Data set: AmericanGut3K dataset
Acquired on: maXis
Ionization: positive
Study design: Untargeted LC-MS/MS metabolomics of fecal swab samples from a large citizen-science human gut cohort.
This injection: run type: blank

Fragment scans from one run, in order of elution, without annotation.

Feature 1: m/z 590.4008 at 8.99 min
strong (>30%): 81.031 186.123 587.548 588.554 590.396
medium (5-30%): 117.091 133.086 157.104 233.174 267.175 301.203 309.335 310.308 389.248

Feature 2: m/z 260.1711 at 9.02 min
strong (>30%): 174.069 175.063 176.069 188.066
medium (5-30%): 97.066 125.046 147.071 189.082 201.887 218.128

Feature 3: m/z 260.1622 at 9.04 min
strong (>30%): 175.062 260.164
weak (<5%): 117.057 121.068 147.068 165.145 182.125 184.068 189.078 200.104 202.092 215.068 242.871

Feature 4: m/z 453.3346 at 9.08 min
strong (>30%): 187.038 453.330
medium (5-30%): 157.089 188.041 205.113 222.236 229.202 233.162 284.795 284.825 359.212 363.182 437.342 451.412

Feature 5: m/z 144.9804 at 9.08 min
strong (>30%): 121.966 144.980
medium (5-30%): 104.045 123.966 131.964
weak (<5%): 117.065 122.969 139.976

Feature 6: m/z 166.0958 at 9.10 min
strong (>30%): 124.087 166.098
medium (5-30%): 148.090
weak (<5%): 80.944 84.046 124.066 125.082 138.038

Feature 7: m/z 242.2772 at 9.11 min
strong (>30%): 85.101 97.103 226.171
medium (5-30%): 99.114 137.096 199.130 225.100

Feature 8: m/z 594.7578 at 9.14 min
strong (>30%): 117.091 175.130 215.143 233.176 291.215
medium (5-30%): 146.111 186.125 190.903 244.171 279.872 310.308 327.344 591.360 592.368

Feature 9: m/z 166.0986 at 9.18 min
strong (>30%): 124.086 166.098
medium (5-30%): 125.068 125.089
weak (<5%): 84.043 113.948 124.047 148.085 149.073 150.063 151.046

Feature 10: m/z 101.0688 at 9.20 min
strong (>30%): 101.071
medium (5-30%): 100.039 100.074
weak (<5%): 100.987

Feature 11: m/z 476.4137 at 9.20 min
strong (>30%): 151.077 167.071 431.350 432.355
medium (5-30%): 98.983 116.995 137.007 165.051 176.091 187.120 193.092 221.161 414.929 473.311

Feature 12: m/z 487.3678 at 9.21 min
strong (>30%): 101.070 141.005 146.094 284.811 288.184 317.205 318.040 326.068 356.060 426.135 443.184 454.830 485.240 485.312

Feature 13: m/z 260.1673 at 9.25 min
strong (>30%): 260.166
medium (5-30%): 175.064
weak (<5%): 92.983 130.060 141.127 147.065 160.080 163.065 188.070 189.083 204.837

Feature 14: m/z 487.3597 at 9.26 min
strong (>30%): 487.361
medium (5-30%): 83.086 84.081 239.114 297.133 299.124 316.287 485.316 485.347
weak (<5%): 169.027

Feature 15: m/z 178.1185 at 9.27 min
strong (>30%): 178.121
medium (5-30%): 119.047 137.107
weak (<5%): 92.055 161.114

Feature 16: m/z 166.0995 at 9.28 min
strong (>30%): 124.086 166.096
medium (5-30%): 83.058
weak (<5%): 107.000 121.931 123.091 125.079 148.093

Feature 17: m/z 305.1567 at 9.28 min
strong (>30%): 305.159
medium (5-30%): 80.947 85.049 91.052 167.106 303.096 303.134
weak (<5%): 161.124 213.243 219.025 246.095 253.948 263.204

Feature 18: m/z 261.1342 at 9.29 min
strong (>30%): 175.062
medium (5-30%): 170.061 172.076 174.098 176.065 216.089 259.249 259.276

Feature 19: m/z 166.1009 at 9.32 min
strong (>30%): 124.087 166.097
medium (5-30%): 125.074 149.087
weak (<5%): 82.998 83.048 85.049 121.081 123.096 147.087

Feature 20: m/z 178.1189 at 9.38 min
strong (>30%): 94.064 96.043 96.080 118.067 119.049 119.087 135.034 150.087 151.102
medium (5-30%): 120.051

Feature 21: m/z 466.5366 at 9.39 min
strong (>30%): 466.537
medium (5-30%): 90.979 107.083 111.117 172.985 184.896 215.152 227.203 266.186 289.182 347.225 397.297 407.246 463.713

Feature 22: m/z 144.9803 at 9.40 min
strong (>30%): 121.965
medium (5-30%): 104.044 131.961 144.982

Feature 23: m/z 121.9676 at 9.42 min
strong (>30%): 121.965
medium (5-30%): 121.035 122.070

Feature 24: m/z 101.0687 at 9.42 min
strong (>30%): 101.071
weak (<5%): 84.045

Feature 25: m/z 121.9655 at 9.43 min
strong (>30%): 121.965
medium (5-30%): 80.940 81.058

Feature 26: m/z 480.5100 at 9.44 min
strong (>30%): 480.515
medium (5-30%): 80.950 84.079 89.062 98.982 155.141 168.073 228.225 256.261 257.264 267.009 355.387 473.101 477.421

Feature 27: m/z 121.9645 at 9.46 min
strong (>30%): 121.965
medium (5-30%): 103.955

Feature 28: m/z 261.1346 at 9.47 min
strong (>30%): 175.061 189.071
medium (5-30%): 90.964 147.064 158.965 161.044 162.054 172.077 176.071 188.074 193.098 203.118 217.103 245.155

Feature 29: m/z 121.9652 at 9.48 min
strong (>30%): 121.966
medium (5-30%): 82.066 103.955

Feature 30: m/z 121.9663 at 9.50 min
strong (>30%): 121.965
medium (5-30%): 82.067 106.065

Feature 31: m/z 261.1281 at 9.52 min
strong (>30%): 175.063 261.131
medium (5-30%): 82.942 117.053 132.041 162.054 173.059 173.921 176.072 188.063 189.077 190.076

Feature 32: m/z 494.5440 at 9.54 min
strong (>30%): 121.099 158.960 181.081 187.033 215.130 272.095 306.819 312.840 341.048 435.246 435.271 491.541 492.529 492.551

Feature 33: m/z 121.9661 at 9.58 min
strong (>30%): 121.965
medium (5-30%): 95.063 107.059

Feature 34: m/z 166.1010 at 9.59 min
strong (>30%): 124.087 166.097
medium (5-30%): 83.060 125.085
weak (<5%): 84.062 98.072 122.086 139.089 142.964 149.082

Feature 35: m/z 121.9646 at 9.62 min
strong (>30%): 121.965
weak (<5%): 81.049

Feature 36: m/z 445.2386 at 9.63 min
strong (>30%): 443.298 443.336 445.239
medium (5-30%): 193.084 203.142 219.146 277.066 399.232 402.114 442.463
weak (<5%): 208.912 276.863 345.239 443.191

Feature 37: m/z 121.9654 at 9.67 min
strong (>30%): 121.965
weak (<5%): 100.951

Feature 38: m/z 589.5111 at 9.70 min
strong (>30%): 587.552 589.512
medium (5-30%): 80.947 133.085 140.082 152.005 173.129 181.148 333.290 337.255 340.960 466.252 531.479 587.416

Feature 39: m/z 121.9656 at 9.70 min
strong (>30%): 121.966
weak (<5%): 95.060 98.952

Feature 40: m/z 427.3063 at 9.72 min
strong (>30%): 427.302
medium (5-30%): 120.984 131.025 156.021 177.092 213.914 359.088 386.977 410.372 425.169 425.218
weak (<5%): 90.977 169.072 190.903

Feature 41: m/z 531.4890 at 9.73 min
strong (>30%): 531.486
medium (5-30%): 101.070
weak (<5%): 123.082 156.097 158.053 226.948 271.932 315.316 394.213 427.273 462.964 485.306 528.401 529.405

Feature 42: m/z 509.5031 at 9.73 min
strong (>30%): 254.255 282.278 509.510
medium (5-30%): 107.966 157.120 226.222 253.264 271.272 283.272 284.301 299.304 449.218 465.415 506.537

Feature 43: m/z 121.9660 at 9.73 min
strong (>30%): 121.965
medium (5-30%): 122.073 122.098

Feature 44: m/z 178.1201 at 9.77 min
strong (>30%): 178.122
medium (5-30%): 119.047 123.088 149.118
weak (<5%): 107.072 121.089 147.079 160.091

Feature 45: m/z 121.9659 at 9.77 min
strong (>30%): 121.966
medium (5-30%): 80.933 82.065 103.963

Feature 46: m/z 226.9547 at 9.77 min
strong (>30%): 90.976
medium (5-30%): 80.947 92.981 111.082 158.967 160.099 165.161 168.188 198.129
weak (<5%): 85.055 91.979 143.958 167.177 168.038

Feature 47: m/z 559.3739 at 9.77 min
strong (>30%): 80.941 161.119 222.977 235.158 263.979 302.879 308.994 392.973 424.311 501.378 539.154 556.364 556.565 557.379

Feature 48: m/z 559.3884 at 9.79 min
strong (>30%): 559.382
medium (5-30%): 88.042 115.072 117.089 192.008 226.953 231.937 342.768 416.780 514.911 515.322 543.222 557.399 557.461

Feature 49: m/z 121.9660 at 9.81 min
strong (>30%): 121.966
weak (<5%): 80.946 108.945

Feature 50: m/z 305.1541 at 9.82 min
strong (>30%): 305.158
medium (5-30%): 80.947 91.054 147.015 147.081 168.034 212.237 213.243 217.095 303.141
weak (<5%): 169.045 263.176

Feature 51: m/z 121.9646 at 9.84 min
strong (>30%): 121.965
weak (<5%): 100.129

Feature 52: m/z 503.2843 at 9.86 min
strong (>30%): 503.287
medium (5-30%): 226.956 293.262 294.111 331.210 360.976 411.288 436.971 437.214 458.280 500.348 501.299 501.344 501.383

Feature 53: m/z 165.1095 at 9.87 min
strong (>30%): 124.087 165.110
medium (5-30%): 84.042 97.077 123.054 125.070 138.091 148.087
weak (<5%): 82.063 123.093 124.049

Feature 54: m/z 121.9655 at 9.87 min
strong (>30%): 121.966
medium (5-30%): 122.072 122.098
weak (<5%): 121.028 121.071

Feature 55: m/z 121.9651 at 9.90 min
strong (>30%): 121.966
weak (<5%): 102.048

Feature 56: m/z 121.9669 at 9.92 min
strong (>30%): 121.965
weak (<5%): 80.013 82.064 100.948

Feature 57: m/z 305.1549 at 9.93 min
strong (>30%): 305.156
medium (5-30%): 90.977 91.052 101.069 104.006 130.085 147.002 151.021 170.031 190.022 191.023 212.236 269.081
weak (<5%): 80.948

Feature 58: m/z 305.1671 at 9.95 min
strong (>30%): 91.056 92.060 104.006 151.010 155.963 175.042 178.000 191.009 212.243 213.234 217.104 257.963 268.842 303.305

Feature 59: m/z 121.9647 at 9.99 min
strong (>30%): 121.966
weak (<5%): 81.044

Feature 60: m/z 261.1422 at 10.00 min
strong (>30%): 90.979 119.010 151.108 175.061 201.059 231.063 245.101 259.207

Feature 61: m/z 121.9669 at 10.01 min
strong (>30%): 121.965
medium (5-30%): 122.062 122.096

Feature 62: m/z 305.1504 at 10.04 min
strong (>30%): 91.053 113.061 151.011 170.035 190.024 212.216 212.241 221.027 264.995 303.140
medium (5-30%): 174.064 214.246 235.089 303.348

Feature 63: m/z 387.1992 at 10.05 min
strong (>30%): 387.200
medium (5-30%): 216.917 234.045 341.840 358.121 385.202 385.260
weak (<5%): 184.893 219.097 220.953 238.966 247.132 317.986 341.311

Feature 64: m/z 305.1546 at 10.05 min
strong (>30%): 90.973 104.004 160.085 168.040 170.026 190.015 212.263 221.138 266.169 303.143
medium (5-30%): 238.902 303.312

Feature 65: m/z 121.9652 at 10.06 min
strong (>30%): 121.966
weak (<5%): 103.952

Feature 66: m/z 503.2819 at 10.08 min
strong (>30%): 503.282
medium (5-30%): 87.053 235.230 340.128 434.188 437.204 457.241 457.297 501.341
weak (<5%): 255.007 266.969 389.918 438.208 458.294

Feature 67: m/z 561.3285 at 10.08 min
strong (>30%): 559.388 559.517 561.323
medium (5-30%): 133.991 191.104 226.950 256.273 301.945 312.015 330.899 457.289 515.322 516.313 524.320

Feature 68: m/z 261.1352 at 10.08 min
strong (>30%): 146.033 175.057 188.070 203.068 258.301
medium (5-30%): 90.975

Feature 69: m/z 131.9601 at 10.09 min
strong (>30%): 121.965
medium (5-30%): 86.093 123.964 131.959

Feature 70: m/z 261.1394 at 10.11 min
strong (>30%): 90.974 92.978 125.033 126.022 152.062 158.964 162.996 165.163 175.064 176.066 188.059 200.166 204.012 259.116

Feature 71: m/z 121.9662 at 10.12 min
strong (>30%): 121.965
weak (<5%): 103.956

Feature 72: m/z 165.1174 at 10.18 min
strong (>30%): 124.087
medium (5-30%): 83.055 106.064 124.046 125.077 141.067 148.088 149.081

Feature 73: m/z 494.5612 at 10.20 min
strong (>30%): 494.567
medium (5-30%): 90.978 492.456
weak (<5%): 205.051 211.046 218.116 226.945 238.941 307.124 320.112 343.210 436.234 453.325 492.536

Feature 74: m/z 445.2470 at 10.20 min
strong (>30%): 443.303 443.333
medium (5-30%): 91.056 230.047 242.116 242.924 273.108 299.017 311.006 341.196 374.964 377.197 383.132 399.244

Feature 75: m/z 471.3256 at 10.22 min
strong (>30%): 471.331
medium (5-30%): 90.977 148.011 205.109 205.197 209.012 233.033 245.093 265.176 269.954 361.041 386.991 409.233 468.200

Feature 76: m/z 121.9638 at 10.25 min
strong (>30%): 121.965
weak (<5%): 98.950

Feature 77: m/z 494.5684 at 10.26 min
strong (>30%): 494.571
medium (5-30%): 158.963 187.038 190.903 453.333
weak (<5%): 161.132 190.018 232.131 323.964 327.967 435.281 451.983 483.959 492.578

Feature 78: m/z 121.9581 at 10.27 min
strong (>30%): 121.965
medium (5-30%): 122.094
weak (<5%): 121.079 122.058 122.077

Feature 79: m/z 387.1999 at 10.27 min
strong (>30%): 385.256 387.197
medium (5-30%): 80.948 87.972 90.977 175.030 184.881 206.965 216.107 254.866 283.154 298.740 341.199 385.296

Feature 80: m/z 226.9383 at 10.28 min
strong (>30%): 90.976
medium (5-30%): 158.966
weak (<5%): 82.941 108.984 170.085 172.112 197.096 202.991 204.001

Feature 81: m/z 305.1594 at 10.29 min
strong (>30%): 305.156
medium (5-30%): 91.053 113.054 155.962 170.030 190.023 210.896 212.238 214.994 258.012 303.148
weak (<5%): 168.039 168.073 190.048

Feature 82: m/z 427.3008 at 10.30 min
strong (>30%): 427.303
medium (5-30%): 90.979 143.087 156.989 222.977 226.961 233.021 240.154 294.950 305.167 315.972 316.126 386.976 425.364

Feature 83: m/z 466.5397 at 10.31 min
strong (>30%): 466.536
medium (5-30%): 90.976 105.071 168.035 203.126 214.123 221.140 231.058 298.024 299.149 323.015 400.966 407.241 463.307

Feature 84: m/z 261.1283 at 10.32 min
strong (>30%): 261.131
medium (5-30%): 90.976 162.102 163.079 175.065 179.088
weak (<5%): 202.084

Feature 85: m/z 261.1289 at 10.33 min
strong (>30%): 261.131
medium (5-30%): 86.098 90.975 91.979 175.062 188.106
weak (<5%): 108.964 259.162

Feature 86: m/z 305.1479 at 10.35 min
strong (>30%): 122.020 168.038 170.026 190.016 212.232 258.005 303.306
medium (5-30%): 82.944 262.038

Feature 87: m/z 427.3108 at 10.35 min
strong (>30%): 78.976 162.991 164.069 171.136 181.127 190.020 193.087 226.951 258.964 361.022 379.166 425.162 425.309 425.357

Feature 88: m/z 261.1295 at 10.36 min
strong (>30%): 261.129
medium (5-30%): 90.978 126.037 173.992 176.049 178.152 188.068 189.087 206.118 216.058 259.132

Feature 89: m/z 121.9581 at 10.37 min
strong (>30%): 82.065

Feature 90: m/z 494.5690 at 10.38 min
strong (>30%): 494.567
medium (5-30%): 93.068 135.004 158.962 184.885 316.243 405.312
weak (<5%): 175.149 237.073 256.996 258.955 273.189 290.931 425.160

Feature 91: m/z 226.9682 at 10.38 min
strong (>30%): 90.976 158.962
medium (5-30%): 85.053 146.096 185.207
weak (<5%): 111.111 184.026
